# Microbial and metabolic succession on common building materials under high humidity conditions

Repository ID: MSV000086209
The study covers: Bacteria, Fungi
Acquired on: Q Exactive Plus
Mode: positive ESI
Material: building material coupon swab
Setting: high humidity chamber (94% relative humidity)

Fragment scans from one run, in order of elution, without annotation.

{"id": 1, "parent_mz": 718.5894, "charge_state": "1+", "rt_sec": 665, "msms": [[75.0265, 100], [117.0730, 42], [360.2361, 26], [304.2292, 25], [328.2644, 22], [93.0370, 19], [286.2196, 12], [149.0438, 5], [510.7465, 4], [379.1886, 4], [507.8387, 3], [698.5526, 3], [155.8170, 3], [246.0573, 3], [113.9399, 3], [260.9073, 3], [230.9101, 3], [57.8984, 3]]}

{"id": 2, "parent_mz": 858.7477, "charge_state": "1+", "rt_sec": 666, "msms": [[75.0265, 100], [186.2211, 61], [117.0729, 46], [185.1100, 37], [143.0631, 33], [360.2367, 29], [328.2647, 28], [93.0369, 24], [304.2289, 23], [167.0995, 19], [286.2185, 12], [69.0453, 9], [149.0449, 6], [184.2059, 5], [186.1116, 2], [361.2402, 2], [187.2242, 2], [167.0546, 2], [305.2324, 2], [76.0262, 2], [329.2705, 2], [144.0656, 2]]}

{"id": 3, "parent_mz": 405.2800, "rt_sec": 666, "msms": [[362.2362, 100], [363.2377, 34], [151.0412, 26], [169.0518, 14], [361.2386, 8], [149.0447, 7], [150.0446, 6], [364.2375, 5], [168.0564, 4], [167.0553, 3], [152.0433, 2]]}

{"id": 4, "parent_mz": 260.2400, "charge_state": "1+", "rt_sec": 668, "msms": [[260.2400, 100], [242.2293, 32], [92.0529, 12], [75.0266, 8], [88.0580, 7], [126.1423, 6], [116.0216, 6], [100.9702, 5], [80.0179, 5], [107.0938, 5], [98.8860, 5], [62.8868, 5], [72.9182, 5]]}

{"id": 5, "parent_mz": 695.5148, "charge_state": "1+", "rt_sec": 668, "msms": [[695.5154, 100], [466.3147, 31], [643.7783, 9], [408.2749, 7], [264.1299, 7], [271.1384, 7], [201.9757, 6], [72.9200, 6], [50.0660, 5]]}

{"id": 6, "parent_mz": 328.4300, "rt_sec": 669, "msms": [[75.0266, 100], [117.0730, 25], [286.2188, 19], [93.0369, 19], [304.2293, 13], [76.0262, 4], [287.2212, 4], [305.2324, 2]]}

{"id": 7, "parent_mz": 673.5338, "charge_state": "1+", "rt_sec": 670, "msms": [[75.0265, 100], [117.0730, 40], [93.0369, 21], [304.2292, 20], [286.2188, 18], [328.2654, 11], [360.2372, 7], [149.0445, 3], [76.0261, 2], [305.2320, 2], [287.2213, 2], [329.2679, 1], [167.0551, 1]]}

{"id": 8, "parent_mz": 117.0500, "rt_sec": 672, "msms": [[75.0266, 100], [93.0371, 32], [76.0261, 12], [76.0300, 3], [89.0602, 3], [77.0236, 3], [64.9703, 3]]}

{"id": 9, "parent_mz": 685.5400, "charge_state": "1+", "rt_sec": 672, "msms": [[360.2370, 100], [149.0445, 42], [167.0549, 19], [75.0266, 13], [361.2382, 12], [117.0731, 7], [226.2160, 6], [300.2357, 3], [150.0446, 3], [284.2048, 2], [93.0371, 2], [151.0242, 2], [455.7502, 2], [438.6674, 1], [354.2846, 1], [174.2067, 1], [191.0311, 1], [141.0868, 1]]}

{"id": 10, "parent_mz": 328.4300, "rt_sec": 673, "msms": [[75.0266, 100], [117.0731, 27], [286.2189, 18], [93.0369, 17], [304.2293, 13], [76.0261, 4], [287.2223, 4], [305.2321, 3], [76.0299, 1]]}

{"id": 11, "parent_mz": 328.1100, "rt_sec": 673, "msms": [[75.0266, 100], [117.0730, 27], [286.2188, 19], [93.0369, 18], [304.2291, 14], [76.0261, 2], [287.2215, 2], [242.2305, 1], [305.2337, 1], [76.0301, 1]]}

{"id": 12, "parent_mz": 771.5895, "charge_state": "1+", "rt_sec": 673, "msms": [[360.2366, 100], [149.0445, 31], [75.0266, 17], [167.0551, 13], [361.2395, 11], [304.2296, 10], [328.2653, 9], [286.2196, 6], [93.0369, 5], [117.0732, 5], [100.1120, 2], [99.0919, 2], [332.0869, 1], [473.3298, 1], [72.9190, 1], [589.6930, 1], [259.1260, 1], [110.0275, 1], [651.5622, 1], [150.0465, 1]]}

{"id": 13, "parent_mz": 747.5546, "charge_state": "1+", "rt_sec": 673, "msms": [[75.0266, 100], [117.0730, 44], [74.0969, 33], [93.0369, 29], [304.2290, 25], [286.2188, 16], [328.2654, 12], [360.2361, 10], [223.0629, 9], [225.0434, 4], [305.2333, 3], [329.2691, 2], [149.0453, 1], [463.4515, 1], [76.0260, 1]]}

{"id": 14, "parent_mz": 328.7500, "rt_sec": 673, "msms": [[75.0266, 100], [117.0730, 27], [286.2189, 18], [93.0369, 17], [304.2291, 13], [76.0261, 5], [287.2216, 3], [305.2308, 3], [76.0300, 2], [118.0764, 1], [242.2304, 1]]}

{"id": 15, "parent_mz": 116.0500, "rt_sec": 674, "msms": [[75.0266, 100], [93.0369, 40], [88.0761, 10], [70.0657, 3], [76.0259, 3], [62.9903, 2], [76.0300, 1]]}

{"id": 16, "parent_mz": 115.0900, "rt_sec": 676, "msms": [[75.0266, 100], [93.0370, 44], [88.0760, 9], [69.0705, 3], [62.9903, 2], [70.0657, 2], [96.9955, 1], [80.0579, 1], [102.0091, 1], [97.0649, 1]]}

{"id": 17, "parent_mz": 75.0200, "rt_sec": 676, "msms": [[66.0450, 100], [75.0238, 95], [69.4626, 94], [59.3034, 93], [70.1349, 84], [50.6400, 74]]}

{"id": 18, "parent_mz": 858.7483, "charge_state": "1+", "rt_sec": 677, "msms": [[75.0266, 100], [186.2213, 57], [117.0730, 47], [328.2653, 25], [304.2292, 24], [93.0369, 24], [360.2369, 24], [143.0632, 16], [185.1101, 15], [286.2189, 15], [167.0997, 8], [149.0446, 8], [184.2057, 5], [69.0453, 3], [361.2368, 3], [167.0556, 3], [187.2252, 3], [76.0262, 3], [329.2697, 2], [305.2327, 2], [71.0862, 2], [76.0299, 1]]}

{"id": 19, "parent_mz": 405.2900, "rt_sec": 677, "msms": [[362.2363, 100], [363.2376, 33], [151.0411, 27], [169.0518, 14], [361.2392, 8], [150.0443, 8], [149.0446, 8], [168.0556, 4], [167.0551, 4], [152.0430, 3], [364.2401, 3]]}

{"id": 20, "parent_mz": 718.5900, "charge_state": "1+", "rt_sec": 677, "msms": [[75.0266, 100], [117.0729, 47], [93.0370, 34], [360.2369, 29], [304.2309, 24], [328.2653, 20], [286.2195, 10], [425.7603, 6], [285.1531, 5], [113.9313, 4]]}

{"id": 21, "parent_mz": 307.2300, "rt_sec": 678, "msms": [[288.2185, 100], [307.2318, 44], [289.2195, 24], [77.0233, 12], [304.2290, 11], [95.0338, 7], [244.2259, 3], [305.2337, 3], [75.0266, 3], [57.0705, 3], [93.0370, 3], [262.2379, 2], [76.0262, 2], [286.2201, 2], [258.1228, 2], [104.1010, 1]]}

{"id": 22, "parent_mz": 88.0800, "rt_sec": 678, "msms": [[70.0656, 100], [72.0451, 54], [72.9212, 44], [85.9018, 41]]}

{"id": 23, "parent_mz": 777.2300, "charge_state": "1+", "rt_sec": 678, "msms": [[73.0474, 100], [355.0681, 100], [285.0091, 79], [299.0608, 71], [359.0277, 62], [223.0630, 44], [91.0577, 34], [268.9771, 31], [149.0446, 30], [281.0495, 27], [341.0166, 25], [356.0698, 22], [225.0430, 19], [360.0283, 18], [300.0630, 18], [167.0551, 17], [286.0101, 17], [357.0662, 13], [102.1281, 6], [224.0652, 6], [227.0219, 5], [239.0945, 4]]}

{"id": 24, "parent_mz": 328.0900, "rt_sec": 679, "msms": [[75.0266, 100], [117.0730, 32], [286.2184, 25], [304.2278, 18], [93.0369, 18], [155.1458, 2], [148.8150, 2], [111.1254, 2]]}

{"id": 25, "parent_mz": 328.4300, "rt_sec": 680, "msms": [[75.0265, 100], [117.0730, 28], [286.2204, 23], [93.0370, 17], [304.2309, 16], [245.0771, 5], [145.1792, 4], [99.8597, 3], [64.0572, 3]]}

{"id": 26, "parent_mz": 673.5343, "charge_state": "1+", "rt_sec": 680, "msms": [[75.0266, 100], [117.0730, 38], [286.2189, 19], [93.0370, 17], [304.2294, 17], [328.2653, 11], [360.2370, 7], [149.0446, 3], [76.0260, 2], [287.2213, 2], [305.2323, 1], [167.0550, 1], [329.2679, 1]]}

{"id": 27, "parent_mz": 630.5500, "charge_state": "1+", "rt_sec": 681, "msms": [[360.2364, 100], [149.0444, 40], [361.2382, 27], [167.0551, 16], [284.2760, 4], [75.0266, 3], [362.2400, 2], [528.4371, 2], [186.2210, 2], [471.4444, 2], [156.0518, 2], [111.8436, 2], [79.0036, 1], [90.0248, 1], [89.0916, 1], [141.9012, 1]]}

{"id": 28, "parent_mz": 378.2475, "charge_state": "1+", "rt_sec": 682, "msms": [[360.2374, 100], [149.0450, 62], [167.0552, 43], [304.2292, 25], [286.2196, 25], [361.2419, 11], [315.1644, 7], [75.0266, 6], [108.9332, 4]]}

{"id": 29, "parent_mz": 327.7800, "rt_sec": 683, "msms": [[75.0266, 100], [117.0730, 26], [286.2188, 21], [93.0369, 17], [304.2294, 14], [242.2290, 1]]}

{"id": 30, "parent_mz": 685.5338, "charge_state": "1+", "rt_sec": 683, "msms": [[360.2367, 100], [149.0447, 40], [167.0551, 21], [361.2388, 12], [75.0266, 10], [117.0733, 5], [342.2815, 3], [284.2036, 2], [302.2165, 2], [240.2137, 2], [455.7313, 2], [300.2390, 2], [455.8669, 2], [71.0860, 1], [128.1529, 1], [150.0449, 1], [123.1574, 1]]}

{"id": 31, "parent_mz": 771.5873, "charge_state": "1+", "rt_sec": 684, "msms": [[360.2366, 100], [149.0446, 30], [75.0266, 16], [167.0553, 16], [328.2652, 12], [361.2413, 11], [304.2287, 10], [286.2200, 7], [117.0733, 7], [93.0370, 5], [100.1124, 2], [733.3044, 2], [99.0922, 1], [612.0918, 1], [306.9525, 1], [582.7779, 1], [181.8380, 1], [80.0470, 1], [72.9185, 1]]}

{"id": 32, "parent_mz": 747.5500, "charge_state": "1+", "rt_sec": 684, "msms": [[75.0266, 100], [117.0730, 43], [74.0969, 37], [93.0369, 31], [304.2293, 28], [286.2183, 15], [328.2640, 11], [223.0621, 11], [360.2369, 9], [225.0428, 5], [329.0537, 1], [289.2549, 1], [329.0103, 1], [245.7408, 1], [452.4456, 1], [148.8165, 1], [347.8878, 1], [185.1754, 1], [287.2242, 1], [265.7076, 1], [121.0146, 1], [75.1005, 1]]}

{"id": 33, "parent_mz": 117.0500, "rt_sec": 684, "msms": [[75.0265, 100], [93.0368, 43], [76.0261, 14], [76.0300, 7], [94.0365, 7], [77.0232, 6], [59.0497, 2], [89.0600, 2], [62.9904, 2], [103.0705, 2]]}

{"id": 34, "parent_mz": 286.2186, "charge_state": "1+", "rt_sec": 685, "msms": [[75.0266, 100], [286.2191, 67], [242.2305, 34], [93.0371, 24], [248.9019, 5], [194.9604, 4], [193.0373, 4], [170.9534, 4], [113.9394, 4], [76.0261, 3], [70.9049, 3], [52.9974, 3], [80.1130, 3]]}

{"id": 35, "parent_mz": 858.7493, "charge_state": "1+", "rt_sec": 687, "msms": [[75.0266, 100], [186.2213, 61], [117.0730, 46], [185.1100, 29], [328.2654, 27], [93.0370, 25], [143.0633, 25], [360.2363, 23], [304.2294, 21], [286.2192, 15], [167.0996, 14], [69.0453, 7], [149.0446, 5], [184.2051, 5], [361.2408, 3], [167.0556, 3], [187.2249, 3], [76.0261, 3], [305.2328, 2], [329.2718, 2], [186.1138, 2], [85.1015, 1]]}

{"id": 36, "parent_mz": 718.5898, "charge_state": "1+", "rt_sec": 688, "msms": [[75.0266, 100], [117.0731, 39], [360.2357, 32], [304.2300, 31], [93.0369, 24], [328.2656, 23], [286.2208, 8], [149.0446, 7], [336.7906, 5], [564.7574, 5], [468.6710, 5], [239.2788, 5], [315.8582, 5], [159.1215, 4], [126.9762, 4], [68.0592, 4], [60.0199, 3]]}

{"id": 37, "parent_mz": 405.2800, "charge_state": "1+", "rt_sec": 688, "msms": [[362.2362, 100], [151.0410, 52], [363.2371, 36], [169.0517, 26], [150.0444, 12], [361.2385, 12], [149.0446, 10], [168.0553, 7], [152.0435, 5], [364.2372, 5], [167.0552, 2], [318.2484, 1], [170.0521, 1], [153.0211, 1], [218.9205, 1], [63.9606, 1]]}

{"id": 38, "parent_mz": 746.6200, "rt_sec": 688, "msms": [[117.0730, 100], [328.2640, 91], [304.2296, 80], [360.2381, 28], [223.0635, 26], [286.2200, 23], [504.8060, 6], [225.0433, 5], [722.6056, 5], [255.9569, 5], [219.2208, 4]]}

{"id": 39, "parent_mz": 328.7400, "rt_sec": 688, "msms": [[75.0266, 100], [117.0730, 28], [93.0369, 19], [286.2189, 17], [304.2293, 13], [76.0262, 4], [287.2230, 4], [305.2318, 4]]}

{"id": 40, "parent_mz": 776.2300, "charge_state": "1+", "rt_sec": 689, "msms": [[355.0684, 100], [73.0474, 83], [285.0090, 80], [299.0610, 77], [359.0267, 64], [91.0577, 38], [268.9777, 37], [223.0632, 36], [149.0448, 34], [281.0501, 29], [341.0163, 23], [225.0427, 20], [167.0556, 17], [356.0687, 13], [300.0622, 10], [102.1281, 9], [360.0273, 8], [75.0266, 8], [286.0093, 6], [344.9766, 6], [227.0217, 6], [239.0945, 5]]}

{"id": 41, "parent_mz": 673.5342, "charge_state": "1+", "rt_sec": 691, "msms": [[75.0265, 100], [117.0729, 40], [286.2186, 19], [304.2290, 19], [93.0369, 19], [328.2650, 19], [360.2370, 7], [329.2677, 3], [149.0445, 3], [305.2318, 2], [76.0260, 2], [346.2756, 2], [287.2214, 2], [167.0550, 1]]}

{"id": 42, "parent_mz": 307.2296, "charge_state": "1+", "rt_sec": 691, "msms": [[288.2188, 100], [307.2321, 45], [77.0235, 31], [289.2207, 25], [95.0338, 15], [75.0266, 11], [244.2299, 8], [304.2296, 6], [262.2398, 3], [76.0262, 3], [93.0371, 3], [57.0704, 2], [305.2332, 2], [245.0680, 2], [92.0540, 2], [113.9398, 1], [182.1903, 1], [245.0416, 1]]}

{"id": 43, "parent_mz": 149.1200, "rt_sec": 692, "msms": [[73.0654, 100], [121.0284, 97], [59.0497, 51], [67.8796, 10]]}

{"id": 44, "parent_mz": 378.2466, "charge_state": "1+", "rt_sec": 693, "msms": [[360.2373, 100], [149.0447, 83], [304.2299, 45], [167.0553, 37], [286.2196, 26], [361.2390, 16], [220.0992, 8], [191.0611, 7], [100.0895, 7], [194.9205, 7], [72.9185, 7], [202.7584, 7], [90.0240, 6]]}

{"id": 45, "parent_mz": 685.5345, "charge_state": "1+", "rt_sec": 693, "msms": [[360.2372, 100], [149.0448, 41], [167.0547, 19], [75.0266, 13], [361.2393, 12], [226.2168, 5], [117.0730, 4], [302.2127, 4], [240.2136, 4], [631.9866, 3], [342.2806, 3], [399.9272, 2], [249.2673, 2], [236.8217, 2], [201.8139, 2], [91.0500, 2], [168.8781, 2], [72.9174, 2]]}

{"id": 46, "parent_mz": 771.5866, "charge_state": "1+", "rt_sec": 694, "msms": [[360.2365, 100], [149.0446, 29], [75.0265, 19], [167.0553, 13], [361.2400, 13], [328.2675, 9], [304.2304, 9], [99.0919, 5], [286.2193, 4], [117.0729, 3], [391.2907, 3], [100.1122, 2], [170.9551, 2], [503.3731, 2], [265.1340, 2], [98.0711, 2], [189.2427, 2], [151.0241, 2], [85.9802, 2]]}

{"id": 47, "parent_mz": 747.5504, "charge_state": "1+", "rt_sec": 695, "msms": [[75.0266, 100], [74.0969, 57], [117.0729, 45], [304.2289, 25], [93.0369, 25], [286.2179, 16], [328.2653, 12], [223.0634, 12], [360.2379, 8], [225.0419, 3], [121.9284, 2], [602.8885, 2], [206.8749, 2], [175.9260, 2], [119.9676, 2], [90.9746, 2]]}

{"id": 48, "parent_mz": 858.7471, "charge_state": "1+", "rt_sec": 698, "msms": [[75.0266, 100], [186.2211, 59], [117.0729, 49], [328.2649, 28], [93.0369, 26], [360.2366, 25], [304.2292, 23], [286.2187, 13], [185.1100, 12], [143.0632, 11], [167.0995, 8], [149.0445, 7], [184.2055, 5], [187.2246, 4], [361.2396, 3], [167.0551, 3], [329.2693, 3], [69.0453, 3], [305.2314, 2], [186.1120, 2], [76.0261, 2], [71.0861, 2]]}

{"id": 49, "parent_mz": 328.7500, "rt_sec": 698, "msms": [[75.0266, 100], [117.0730, 28], [286.2188, 18], [93.0369, 18], [304.2290, 13], [76.0261, 5], [287.2218, 4], [305.2314, 3], [76.0300, 2], [118.0763, 1]]}

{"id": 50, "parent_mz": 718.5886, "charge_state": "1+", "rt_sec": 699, "msms": [[75.0266, 100], [117.0732, 42], [360.2381, 33], [328.2653, 23], [93.0372, 22], [304.2309, 21], [286.2201, 9], [463.3949, 6], [72.9203, 5], [137.0618, 4], [54.9343, 4], [63.9619, 3]]}

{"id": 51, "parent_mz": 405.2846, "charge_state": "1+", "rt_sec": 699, "msms": [[362.2359, 100], [151.0409, 46], [363.2375, 37], [169.0515, 24], [150.0441, 13], [149.0447, 10], [361.2408, 8], [168.0554, 7], [167.0554, 5], [152.0428, 2], [170.0538, 2], [364.2386, 2], [318.2448, 2], [291.3120, 2], [153.0215, 1], [305.7238, 1], [188.1181, 1]]}

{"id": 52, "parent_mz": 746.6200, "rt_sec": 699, "msms": [[328.2645, 100], [117.0728, 82], [304.2295, 62], [286.2198, 32], [360.2375, 28], [223.0630, 11], [225.0427, 9], [527.9266, 7], [556.2869, 6], [291.6905, 6], [255.0098, 6], [149.0445, 5], [113.9275, 5], [212.0118, 5]]}

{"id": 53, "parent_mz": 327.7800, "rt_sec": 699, "msms": [[75.0266, 100], [117.0730, 30], [93.0369, 19], [286.2187, 19], [304.2288, 16], [242.2290, 1]]}

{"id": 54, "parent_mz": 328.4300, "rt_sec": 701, "msms": [[75.0266, 100], [117.0730, 27], [286.2193, 23], [93.0369, 18], [304.2291, 16], [287.2224, 3], [76.0262, 3], [305.2294, 2], [315.1120, 2], [302.8786, 1], [77.0125, 1], [64.0600, 1]]}

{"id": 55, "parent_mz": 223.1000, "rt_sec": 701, "msms": [[149.0230, 100], [177.0546, 20], [117.0730, 15], [186.2211, 8], [73.0653, 3], [150.0259, 3], [148.8182, 2], [80.0635, 2], [73.1017, 1], [59.0534, 1]]}

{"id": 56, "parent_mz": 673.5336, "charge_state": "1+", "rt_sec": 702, "msms": [[75.0265, 100], [117.0729, 39], [93.0368, 20], [304.2289, 19], [286.2185, 19], [328.2648, 11], [360.2366, 7], [149.0443, 3], [76.0260, 2], [305.2313, 2], [287.2211, 2], [329.2674, 1], [167.0548, 1]]}

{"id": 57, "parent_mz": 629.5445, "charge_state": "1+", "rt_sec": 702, "msms": [[360.2365, 100], [149.0446, 31], [167.0550, 18], [361.2392, 14], [284.2761, 3], [75.0265, 3], [186.2217, 3], [117.0735, 3], [304.2315, 1]]}

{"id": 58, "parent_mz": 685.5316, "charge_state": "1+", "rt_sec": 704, "msms": [[360.2366, 100], [149.0447, 60], [167.0554, 19], [75.0265, 9], [361.2410, 8], [292.1138, 5], [148.8162, 4], [156.9781, 4], [244.2005, 4], [83.0699, 3]]}

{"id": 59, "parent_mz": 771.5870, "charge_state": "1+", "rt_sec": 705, "msms": [[360.2364, 100], [149.0446, 39], [75.0265, 17], [304.2274, 13], [167.0551, 13], [286.2198, 11], [361.2393, 11], [328.2655, 10], [117.0730, 8], [99.0920, 5], [93.0370, 4], [151.0238, 3], [118.0781, 2], [77.0743, 2], [84.8975, 2]]}

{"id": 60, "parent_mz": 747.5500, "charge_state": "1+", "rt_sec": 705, "msms": [[75.0265, 100], [74.0969, 59], [117.0730, 44], [93.0370, 30], [304.2287, 22], [286.2188, 13], [328.2658, 12], [360.2382, 9], [223.0631, 8], [225.0426, 3], [329.2684, 2], [361.2449, 2], [410.3328, 2], [407.4315, 2], [363.0321, 2], [208.9886, 1], [148.8108, 1], [86.0318, 1], [86.1026, 1]]}

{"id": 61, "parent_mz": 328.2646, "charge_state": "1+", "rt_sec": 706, "msms": [[328.2650, 100], [75.0266, 28], [286.2190, 12], [304.2296, 11], [117.0730, 11], [93.0369, 6], [287.2217, 3], [305.2318, 2], [186.2210, 1], [76.0258, 1], [313.2726, 1]]}

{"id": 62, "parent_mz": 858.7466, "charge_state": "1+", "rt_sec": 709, "msms": [[75.0266, 100], [186.2212, 57], [117.0730, 43], [328.2652, 27], [185.1100, 25], [360.2372, 25], [93.0369, 24], [143.0633, 24], [304.2292, 20], [167.0995, 13], [286.2186, 13], [149.0446, 7], [184.2058, 5], [69.0453, 5], [167.0556, 3], [361.2401, 3], [187.2250, 3], [329.2681, 3], [186.1129, 2], [76.0261, 2], [305.2318, 1]]}

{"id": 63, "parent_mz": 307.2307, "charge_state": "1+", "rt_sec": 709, "msms": [[288.2185, 100], [307.2322, 37], [77.0233, 24], [289.2223, 24], [75.0265, 9], [244.2280, 8], [291.6848, 6], [95.0340, 5], [76.0263, 5], [72.9203, 4], [148.8168, 4], [113.9384, 4], [266.2880, 4], [279.3406, 4], [187.8003, 4], [104.0428, 3], [131.9110, 3], [136.9235, 3], [56.9509, 3]]}
